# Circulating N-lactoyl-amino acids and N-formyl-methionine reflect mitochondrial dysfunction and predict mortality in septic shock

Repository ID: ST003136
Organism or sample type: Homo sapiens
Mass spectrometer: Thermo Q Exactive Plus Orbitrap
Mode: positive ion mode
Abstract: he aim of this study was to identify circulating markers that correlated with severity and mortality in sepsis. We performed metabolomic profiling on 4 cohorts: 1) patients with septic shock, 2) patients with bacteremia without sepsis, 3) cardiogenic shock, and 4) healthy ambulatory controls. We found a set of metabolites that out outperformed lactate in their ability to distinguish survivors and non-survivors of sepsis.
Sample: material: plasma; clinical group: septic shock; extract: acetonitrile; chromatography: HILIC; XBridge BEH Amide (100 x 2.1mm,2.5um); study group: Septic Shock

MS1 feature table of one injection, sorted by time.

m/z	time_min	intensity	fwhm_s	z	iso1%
97.076	1.41	7.1e5	5	-	-
84.044	1.41	4.8e5	6	-	-
120.056	1.41	4.4e5	5	-	-
126.093	1.41	4.2e5	7	-	-
125.071	1.41	3.0e5	5	-	-
97.040	1.41	2.8e5	6	-	-
74.060	1.43	8.4e5	5	-	-
113.071	1.43	5.4e5	4	-	-
115.075	1.43	2.7e5	7	-	-
75.055	1.43	1.0e5	5	-	-
149.023	1.45	1.2e6	5	-	-
93.070	1.45	6.1e5	6	-	-
279.159	1.45	3.5e5	7	-	-
83.086	1.45	3.2e5	6	-	-
141.091	1.45	1.7e5	10	-	-
111.081	1.45	1.6e5	6	-	-
299.139	1.47	8.9e5	5	1	18
207.113	1.47	8.4e5	12	-	-
172.133	1.47	8.3e5	7	-	-
142.123	1.47	5.5e5	7	-	-
260.168	1.47	5.2e5	4	-	-
584.262	1.47	4.9e5	4	-	-
284.116	1.47	4.8e5	6	-	-
109.101	1.47	4.6e5	7	-	-
283.108	1.47	4.6e5	5	-	-
130.086	1.47	3.9e5	7	-	-
361.201	1.47	3.7e5	4	-	-
118.065	1.47	3.5e5	6	-	-
183.102	1.47	3.5e5	7	-	-
155.107	1.47	3.0e5	8	-	-
131.107	1.47	3.0e5	8	-	-
165.102	1.47	2.9e5	4	-	-
171.149	1.47	2.7e5	6	-	-
577.482	1.47	2.7e5	4	-	-
123.117	1.47	2.6e5	6	-	-
595.492	1.47	2.5e5	5	-	-
252.028	1.47	2.0e5	5	-	-
612.519	1.47	2.0e5	5	-	-
128.107	1.47	2.0e5	6	-	-
107.085	1.47	2.0e5	11	-	-
